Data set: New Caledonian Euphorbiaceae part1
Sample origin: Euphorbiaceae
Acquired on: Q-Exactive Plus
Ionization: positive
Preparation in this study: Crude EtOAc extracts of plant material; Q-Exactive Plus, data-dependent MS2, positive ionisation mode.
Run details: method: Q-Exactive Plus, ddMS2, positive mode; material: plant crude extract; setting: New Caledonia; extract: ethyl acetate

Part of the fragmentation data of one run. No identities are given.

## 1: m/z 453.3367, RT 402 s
**above 60% of base peak** 95.0859
**25-60%** 81.0704 107.0857 109.1015 119.0858 121.1014 123.1172 133.1013 135.1167 137.1324 173.1323 175.1482 187.1482 189.1638

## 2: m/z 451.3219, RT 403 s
**above 60% of base peak** 217.1590 233.1539
**25-60%** 105.0703 119.0859 175.1483 187.1483 189.1639 451.3214
**5-25%** 95.0861 107.0860 109.1015 133.1014 199.1483 405.3157

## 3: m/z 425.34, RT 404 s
**above 60% of base peak** 95.0859 109.1015 121.1014 191.1795
**25-60%** 81.0704 107.0858 119.0858 123.1170 135.1170 137.1326 147.1168 149.1324 161.1324 425.3405

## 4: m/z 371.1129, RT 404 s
**above 60% of base peak** 107.0495 167.0703 217.0497
**25-60%** 265.0858 293.0807
**5-25%** 85.0289 161.0598 217.0822 227.0701 247.0751 255.0651 287.0914 299.0914 325.1070

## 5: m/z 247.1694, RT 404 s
**above 60% of base peak** 201.1638
**25-60%** 133.1013
**5-25%** 95.0860 105.0702 107.0859 119.0857 121.1013 131.0857 145.1012 159.1169 173.1325 177.0910 202.1671 247.1690

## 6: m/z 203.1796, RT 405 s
**above 60% of base peak** 133.1014 147.1170 203.1798
**25-60%** 95.0860 119.0859 161.1327
**5-25%** 57.0707 69.0706 81.0705 105.0703 107.0860 109.1016 121.1015 175.1485

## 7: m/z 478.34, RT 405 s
**above 60% of base peak** 478.3402
**5-25%** 81.0707 95.0863
**below 5%** 67.0551 124.0794 135.1168 161.0034 206.1168 287.7083 294.9000

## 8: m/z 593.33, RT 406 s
**above 60% of base peak** 116.9723 139.9880
**25-60%** 449.2356
**5-25%** 57.9356 98.9615 434.2124 436.2278 447.2185 450.2384 463.2532 475.2394
**below 5%** 433.2013 437.2298 529.2799

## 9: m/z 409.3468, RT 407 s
**above 60% of base peak** 81.0703 95.0858 137.1322
**25-60%** 69.0704 107.0857 109.1013 119.0855 121.1011 123.1168 135.1166 149.1321 161.1321 187.1477 201.1635

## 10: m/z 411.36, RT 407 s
**above 60% of base peak** 81.0703 95.0858 137.1323
**25-60%** 107.0857 109.1013 121.1012 123.1168 135.1167
**5-25%** 69.0704 119.0855 133.1011 147.1166 149.1322 161.1323

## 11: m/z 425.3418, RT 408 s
**above 60% of base peak** 81.0704 95.0859 109.1015 133.1013 217.1589 425.3412
**25-60%** 107.0859 121.1014 123.1170 135.1169 137.1325 191.1794 203.1432 203.1794

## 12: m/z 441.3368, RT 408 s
**above 60% of base peak** 81.0704 95.0860 109.1015
**25-60%** 107.0859 119.0858 121.1015 123.1170 133.1013 135.1169 137.1326 147.1168 149.1328 191.1798 203.1796

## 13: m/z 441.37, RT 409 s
**above 60% of base peak** 81.0706 95.0861 137.1328
**25-60%** 96.0894 109.1017 123.1172 138.1361
**5-25%** 69.0706 82.0738 107.0861 110.1049 121.1016 124.1205 135.1171

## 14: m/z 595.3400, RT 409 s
**above 60% of base peak** 511.2711 529.2822
**25-60%** 495.2403 531.2981
**5-25%** 480.2167 481.2175 494.2339 496.2471 512.2743 513.2515 530.2858 532.3007
**below 5%** 513.2813 571.3281

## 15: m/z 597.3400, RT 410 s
**above 60% of base peak** 513.2684 531.2796
**25-60%** 497.2395 512.2751 530.2859 532.2913 533.2949
**5-25%** 481.2200 482.2136 496.2417 498.2435 514.2718 529.2834 534.2974

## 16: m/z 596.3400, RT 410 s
**above 60% of base peak** 511.2719 529.2830 530.2862 531.2888
**25-60%** 480.2167 495.2403 496.2458 512.2751 513.2679 532.3022
**5-25%** 481.2193 482.2127 497.2427 533.2947

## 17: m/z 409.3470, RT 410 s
**above 60% of base peak** 81.0705 95.0862 107.0861 119.0860 121.1017 133.1015 135.1172 161.1327 187.1486
**25-60%** 109.1017 147.1172 149.1329 189.1642 201.1642

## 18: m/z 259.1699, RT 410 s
**above 60% of base peak** 213.1642
**5-25%** 107.0861 119.0860 131.0859 143.0858 145.1016 157.1016 171.1171 185.1329 214.1677 231.1749 259.1698
**below 5%** 133.1016 177.0915

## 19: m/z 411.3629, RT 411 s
**above 60% of base peak** 95.0861 107.0860 109.1017 121.1015 135.1170 163.1483 189.1641
**25-60%** 81.0704 119.0858 133.1014 147.1169 149.1326 161.1325 203.1799

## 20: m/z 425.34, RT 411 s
**above 60% of base peak** 81.0707 95.0863 107.0862 109.1019 119.0862 135.0810
**25-60%** 121.1018 133.1017 135.1174 161.1332 175.1488 203.1439 205.1601 425.3382

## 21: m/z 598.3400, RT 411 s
**above 60% of base peak** 513.2701 531.2811 532.2833 533.2925
**25-60%** 497.2386 498.2429 514.2722 515.2699 534.2994
**5-25%** 482.2151 483.2166 496.2311 499.2448 535.2975

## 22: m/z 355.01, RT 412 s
**above 60% of base peak** 355.0139
**25-60%** 339.9903
**below 5%** 266.9980 308.8992 311.9953 340.9941

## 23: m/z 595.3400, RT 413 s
**above 60% of base peak** 511.2720 529.2830
**25-60%** 495.2404 531.2982
**5-25%** 63.9135 480.2168 494.2338 496.2472 512.2754 513.2550 513.2827 530.2863 532.3017
**below 5%** 571.3250

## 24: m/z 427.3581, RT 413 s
**above 60% of base peak** 95.0859 119.0857 121.1014 135.1169 427.3570
**25-60%** 81.0704 107.0858 109.1015 123.1170 149.1324 159.1168 161.1324 187.1483 191.1794

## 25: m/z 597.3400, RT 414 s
**above 60% of base peak** 513.2679 531.2788
**25-60%** 497.2386 512.2744 530.2853 532.2905 533.2941
**5-25%** 64.0300 481.2182 482.2134 496.2413 498.2436 514.2696 534.2956

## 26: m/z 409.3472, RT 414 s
**above 60% of base peak** 81.0703 95.0858 109.1013
**25-60%** 69.0704 107.0856 119.0855 121.1012 123.1168 133.1012 135.1167 137.1323 149.1324 161.1322 187.1480

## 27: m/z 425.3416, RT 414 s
**above 60% of base peak** 81.0703 95.0858 107.0857 109.1013 121.1012 135.1167
**25-60%** 93.0702 119.0856 121.0648 123.1168 133.1011 149.0959 149.1323 203.1429

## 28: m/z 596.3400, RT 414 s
**above 60% of base peak** 511.2709 529.2821 531.2884
**25-60%** 495.2393 496.2453 512.2743 513.2656 530.2855
**5-25%** 64.0368 480.2160 481.2184 497.2436 532.3013 533.2949

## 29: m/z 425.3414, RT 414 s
**above 60% of base peak** 95.0860 107.0859 109.1015 121.1014 135.1169
**25-60%** 81.0704 93.0703 119.0858 121.0650 123.1170 149.0962 149.1324 203.1432 425.3413

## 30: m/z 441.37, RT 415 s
**above 60% of base peak** 81.0704 95.0859 137.1325
**25-60%** 96.0892 109.1014 123.1170 138.1358
**5-25%** 69.0705 82.0737 107.0858 110.1048 121.1012 124.1202 135.1169

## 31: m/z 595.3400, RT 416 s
**above 60% of base peak** 511.2721 529.2830
**25-60%** 495.2403 531.2989
**5-25%** 64.0274 449.2346 480.2165 494.2308 496.2470 512.2751 513.2499 513.2865 530.2872 532.3038

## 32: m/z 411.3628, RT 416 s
**above 60% of base peak** 81.0704 95.0860 137.1325
**25-60%** 109.1015
**5-25%** 69.0705 107.0859 119.0858 121.1014 123.1170 133.1013 135.1169 147.1168 149.1326 161.1327

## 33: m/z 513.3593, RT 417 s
**above 60% of base peak** 95.0862 163.1487 175.1487 187.1487 189.1645
**25-60%** 107.0862 109.1018 119.0860 121.1018 135.1173 149.1330 161.1330 201.1643 513.3634

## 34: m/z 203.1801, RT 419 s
**above 60% of base peak** 203.1803
**25-60%** 95.0863 109.1019 133.1018 147.1174
**5-25%** 69.0707 81.0707 93.0707 105.0706 107.0863 119.0862 121.1018 161.1331 175.1488

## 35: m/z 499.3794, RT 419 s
**above 60% of base peak** 499.3811
**25-60%** 81.0706 95.0862 107.0862 109.1018 119.0861 121.1017 133.1018 135.1173 175.1487 177.1644 189.1643 191.1798 203.1800

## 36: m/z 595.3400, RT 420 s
**above 60% of base peak** 465.2682 467.2843
**25-60%** 262.0868 294.0768 449.2363 451.2526 531.3002
**5-25%** 280.0980 450.2432 466.2714 468.2872 491.2590 511.2731 529.2854

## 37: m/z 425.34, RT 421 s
**above 60% of base peak** 81.0706 95.0862 137.1329
**25-60%** 107.0862 109.1018 121.1016 123.1173 135.1173 149.1329
**5-25%** 69.0707 119.0862 145.1016 147.1172 161.1330

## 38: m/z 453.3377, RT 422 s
**above 60% of base peak** 95.0863 107.0862 109.1018 119.0861 121.1018 133.1017 187.1486 201.1645
**25-60%** 149.1329 159.1174 173.1330 175.1487 189.1643 407.3323

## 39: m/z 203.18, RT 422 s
**above 60% of base peak** 133.1017 203.1802
**25-60%** 95.0863 109.1018 119.0861 147.1174 161.1332
**5-25%** 69.0708 81.0707 93.0705 105.0705 107.0862 121.1018 175.1488

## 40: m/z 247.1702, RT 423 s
**above 60% of base peak** 201.1645
**25-60%** 133.1017
**5-25%** 93.0707 95.0862 105.0705 107.0863 119.0862 131.0861 145.1016 147.1172 159.1174 173.1332 177.0917 202.1678

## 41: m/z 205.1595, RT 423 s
**above 60% of base peak** 163.1123
**25-60%** 107.0862
**5-25%** 95.0863 109.1019 119.0862 121.1018 135.1174 145.1016 149.0967 149.1329 161.1331 163.1486 187.1488 205.1595

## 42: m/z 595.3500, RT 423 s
**above 60% of base peak** 449.2386 467.2861
**25-60%** 280.0986 294.0782 465.2704
**5-25%** 245.0488 261.0802 262.0871 263.0944 281.1068 450.2443 451.2543 463.2533 468.2876

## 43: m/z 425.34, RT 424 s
**above 60% of base peak** 81.0705 95.0861 109.1017 137.1328
**25-60%** 107.0861 121.1016 123.1171 133.1015 135.1171 147.1171 149.1327 161.1327 189.1639 203.1798

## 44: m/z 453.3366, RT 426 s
**above 60% of base peak** 81.0705 95.0860 107.0860 109.1015 121.1014 133.1014 175.1483 187.1481 201.1639
**25-60%** 119.0858 135.1168 161.1325 177.1635 189.1641

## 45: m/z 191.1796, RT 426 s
**above 60% of base peak** 95.0860 121.1014 135.1169 191.1795
**25-60%** 69.0705 107.0859 109.1015
**5-25%** 64.0703 81.0704 83.0861 93.0703 97.1016 123.1171 149.1325

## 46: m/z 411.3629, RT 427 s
**above 60% of base peak** 95.0860 107.0859 163.1482
**25-60%** 81.0705 109.1015 119.0859 121.1014 135.1169 149.1325 161.1327 175.1483 177.1639 189.1639 203.1797

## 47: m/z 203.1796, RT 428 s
**above 60% of base peak** 147.1170 203.1797
**25-60%** 95.0860 109.1016 119.0859 133.1014 161.1326
**5-25%** 69.0706 81.0705 93.0703 105.0703 107.0859 121.1015 175.1485

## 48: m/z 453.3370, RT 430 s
**above 60% of base peak** 95.0858 119.0855 189.1633 201.1634
**25-60%** 107.0856 109.1012 121.1011 133.1009 135.1167 147.1167 161.1321 173.1321 187.1478 203.1790

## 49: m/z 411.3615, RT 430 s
**above 60% of base peak** 81.0702 95.0857 107.0856 109.1012 121.1011 135.1165 189.1633 229.1945
**25-60%** 119.0854 133.1010 147.1164 163.1478 175.1480 215.1791

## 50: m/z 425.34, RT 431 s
**above 60% of base peak** 95.0857 109.1012 121.1011 135.1166
**25-60%** 81.0702 107.0856 123.1168 133.1010 147.1165 149.1322 161.1320 175.1478 189.1631 203.1790

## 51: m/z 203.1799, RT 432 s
**above 60% of base peak** 147.1172 203.1799
**25-60%** 95.0862 105.0705 107.0861 109.1018 119.0860 133.1016 161.1329
**5-25%** 69.0706 81.0706 93.0706 121.1017 175.1485

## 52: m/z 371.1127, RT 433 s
**above 60% of base peak** 307.0602
**25-60%** 131.0492 167.0703 192.0779 293.0807 308.0659 321.0756 339.0864
**5-25%** 191.0704 217.0489 247.0757 251.0703 265.0858 306.0522

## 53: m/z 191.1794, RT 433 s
**above 60% of base peak** 95.0861 121.1016 135.1171 191.1799
**25-60%** 69.0706 107.0861 109.1017
**5-25%** 63.9875 81.0706 83.0862 93.0705 97.1018 123.1173 149.1328

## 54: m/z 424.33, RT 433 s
**above 60% of base peak** 95.0861 107.0860 109.1016 121.1016
**25-60%** 81.0705 93.0705 119.0860 133.1015 135.1171 145.1014 147.1171 149.1328 159.1172 161.1328

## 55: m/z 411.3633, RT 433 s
**above 60% of base peak** 81.0704 95.0859 109.1014 121.1013 135.1168 189.1637 229.1950
**25-60%** 107.0858 119.0856 133.1013 149.1325 161.1323 163.1482 215.1795

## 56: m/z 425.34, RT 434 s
**above 60% of base peak** 95.0859 109.1014 121.1013
**25-60%** 81.0704 107.0857 119.0856 123.1170 133.1012 135.1167 137.1324 147.1167 149.1322 159.1169 161.1322

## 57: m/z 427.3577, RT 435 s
**above 60% of base peak** 81.0705 95.0861
**25-60%** 69.0706 107.0860 109.1016 121.1016 123.1172 133.1015 135.1171 137.1327 381.3163
**5-25%** 93.0704 119.0859 147.1172

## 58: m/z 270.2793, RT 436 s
**above 60% of base peak** 57.0706 71.0861 158.1539 270.2791
**5-25%** 159.1577
**below 5%** 72.0894

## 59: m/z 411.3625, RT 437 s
**above 60% of base peak** 95.0860 109.1014
**25-60%** 81.0704 107.0859 119.0857 121.1013 123.1172 133.1013 135.1169 147.1170 161.1325 175.1484 189.1638 229.1953

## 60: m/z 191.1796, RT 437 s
**above 60% of base peak** 95.0860 121.1014 135.1169 191.1795
**25-60%** 69.0705 93.0704 107.0859 109.1015 149.1326
**5-25%** 55.0549 63.9854 81.0704 83.0861 97.1017

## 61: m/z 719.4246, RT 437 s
**above 60% of base peak** 719.4243
**5-25%** 370.1988 441.2362
**below 5%** 94.0267 163.0483 301.1767 344.2216 371.2047 442.2384

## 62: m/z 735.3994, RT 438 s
**above 60% of base peak** 102.9942 121.1179 177.8028 223.8198 236.1485 236.2991 336.6900

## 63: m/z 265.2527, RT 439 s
**above 60% of base peak** 69.0705 83.0861 95.0860 97.1016
**25-60%** 55.0550 57.0706 67.0549 81.0704 109.1015 111.1171 121.1014 135.1169
**5-25%** 149.1324 265.2527

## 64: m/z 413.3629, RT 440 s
**above 60% of base peak** 57.0706 69.0705 71.0861 83.0860 97.1015
**25-60%** 55.0549 57.0342 67.0549 81.0704 85.1016 95.0859 109.1014 121.1013
**5-25%** 135.1169

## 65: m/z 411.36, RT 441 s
**above 60% of base peak** 95.0860 109.1015
**25-60%** 69.0705 81.0704 107.0859 119.0858 121.1014 133.1013 135.1169 147.1169 149.1326 161.1326 163.1482 189.1640

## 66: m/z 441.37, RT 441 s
**above 60% of base peak** 81.0705 95.0860 109.1016 121.1015
**25-60%** 107.0859 119.0857 123.1170 133.1014 135.1169 147.1169 149.1327 177.1641 189.1634 203.1796

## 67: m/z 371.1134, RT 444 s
**above 60% of base peak** 307.0605
**25-60%** 131.0493 293.0811 308.0659 321.0760 339.0865
**5-25%** 167.0704 191.0705 192.0780 247.0757 251.0702 265.0859 279.0655 306.0519

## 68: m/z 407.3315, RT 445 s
**above 60% of base peak** 95.0862 109.1018 121.1017
**25-60%** 81.0706 107.0861 123.1173 133.1018 135.1173 137.1329 145.1017 147.1174 149.1330 161.1329 175.1488

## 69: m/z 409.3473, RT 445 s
**above 60% of base peak** 95.0863 109.1019
**25-60%** 81.0707 107.0862 119.0861 121.1018 133.1018 135.1174 149.1330 163.1487 175.1488 187.1487 189.1643 203.1802

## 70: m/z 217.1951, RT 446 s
**above 60% of base peak** 217.1950
**25-60%** 81.0704 95.0859 107.0858 109.1014 121.1013 133.1012 135.1168 147.1168 161.1323
**5-25%** 105.0701 119.0857 123.1170 175.1482

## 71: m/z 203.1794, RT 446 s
**above 60% of base peak** 203.1794
**25-60%** 95.0859 121.1013 133.1012 147.1168
**5-25%** 69.0705 81.0704 93.0703 105.0702 107.0858 109.1014 119.0857 161.1324 175.1480

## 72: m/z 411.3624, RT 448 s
**above 60% of base peak** 95.0859 109.1014 121.1013 135.1169 177.1638
**25-60%** 81.0704 107.0858 133.1012 147.1168 149.1325 161.1324 163.1481 189.1637 203.1795

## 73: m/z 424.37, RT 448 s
**above 60% of base peak** 95.0857 109.1012 121.1011 135.1166
**25-60%** 81.0702 107.0856 119.0855 123.1167 133.1010 147.1165 149.1322 161.1322 189.1634 203.1790

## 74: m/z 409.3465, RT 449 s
**above 60% of base peak** 95.0859 109.1014 121.1013 189.1637
**25-60%** 81.0704 107.0858 119.0857 133.1012 135.1167 147.1166 149.1323 161.1323 187.1479 203.1792

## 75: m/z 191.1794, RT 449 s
**above 60% of base peak** 95.0858 121.1012 135.1167 191.1793
**25-60%** 107.0857 109.1013
**5-25%** 55.0549 69.0704 81.0703 83.0859 93.0702 97.1014 123.1166 149.1322

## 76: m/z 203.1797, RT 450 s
**above 60% of base peak** 147.1169 203.1796
**25-60%** 95.0860 105.0702 107.0859 109.1015 119.0858 133.1013 161.1326
**5-25%** 69.0705 81.0704 93.0704 121.1014 175.1482

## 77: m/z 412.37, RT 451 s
**above 60% of base peak** 95.0860 109.1015 135.1170
**25-60%** 81.0704 107.0859 121.1014 133.1014 147.1169 149.1325 161.1327 163.1482 175.1483 189.1637 203.1796

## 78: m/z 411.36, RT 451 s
**above 60% of base peak** 95.0859 109.1015 135.1169
**25-60%** 69.0705 81.0704 107.0858 121.1013 133.1014 147.1167 149.1325 161.1324 175.1481 189.1638 203.1794

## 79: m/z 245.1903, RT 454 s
**above 60% of base peak** 107.0859 121.1014 227.1794 245.1901
**25-60%** 93.0704 95.0860 109.1016 119.0858 133.1013 147.1169 159.1170 161.1326 171.1169 187.1483

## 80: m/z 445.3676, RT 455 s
**above 60% of base peak** 165.0909
**5-25%** 55.0549 57.0706 69.0705 81.0704 83.0860 95.0859 97.1015 109.1014 149.0959 166.0946 177.0907 191.1062 205.1222

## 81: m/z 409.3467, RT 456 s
**above 60% of base peak** 95.0860 109.1015 121.1015
**25-60%** 81.0704 107.0860 119.0858 133.1012 135.1169 147.1167 161.1324 175.1480 177.1639 187.1484 189.1637

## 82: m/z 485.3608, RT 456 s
**above 60% of base peak** 485.3606
**5-25%** 95.0859 109.1012 119.0855 121.1014 135.1167
**below 5%** 69.0704 81.0704 107.0859 123.1169 149.1325 163.1475 173.1325 189.1642

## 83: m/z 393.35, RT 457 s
**above 60% of base peak** 81.0705 95.0860
**25-60%** 69.0705 107.0859 109.1016 121.1014 123.1171 133.1013 135.1170 137.1326 147.1169 189.1641 201.1640 393.3507

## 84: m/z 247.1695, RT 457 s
**above 60% of base peak** 201.1639
**25-60%** 119.0858 133.1013 145.1013 159.1169 177.0911
**5-25%** 93.0703 95.0860 105.0703 107.0859 131.0857 147.1169 173.1326 202.1672

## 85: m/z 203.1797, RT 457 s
**above 60% of base peak** 133.1011 147.1167 203.1794
**25-60%** 95.0858 105.0701 109.1014 119.0856 161.1323
**5-25%** 57.0705 69.0704 81.0703 107.0858 121.1012 175.1481

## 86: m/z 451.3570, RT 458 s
**above 60% of base peak** 149.1324 163.1479
**25-60%** 81.0703 95.0858 107.0858 121.1014 133.1011 135.1168 147.1167 189.1637 203.1792 215.1792 241.1948 255.2105

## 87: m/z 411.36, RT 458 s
**above 60% of base peak** 81.0704 95.0859 109.1014 121.1013 135.1169 189.1638
**25-60%** 107.0858 119.0857 133.1012 147.1167 161.1323 163.1480 175.1481 229.1952

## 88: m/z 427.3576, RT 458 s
**above 60% of base peak** 81.0705 95.0860 137.1326
**25-60%** 69.0705 83.0861 107.0859 109.1016 121.1014 123.1171 135.1170
**5-25%** 133.1012 147.1170 165.0912 175.1484

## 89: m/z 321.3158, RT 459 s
**above 60% of base peak** 69.0707 81.0707 83.0863 95.0862 97.1019
**25-60%** 55.0551 57.0708 67.0551 71.0864 109.1018 111.1174 121.1017 135.1173
**5-25%** 123.1174

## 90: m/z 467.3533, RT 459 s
**above 60% of base peak** 95.0862 107.0862 109.1018 121.1017 135.0809 135.1173 191.1800
**25-60%** 81.0706 119.0862 123.1173 175.1486 189.1644 203.1437 217.1595

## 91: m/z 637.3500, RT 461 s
**above 60% of base peak** 537.2522 553.2832 571.2944
**25-60%** 522.2286 538.2587 573.3097
**5-25%** 523.2314 536.2427 539.2648 554.2866 555.2579 572.2984 574.3124 613.3375
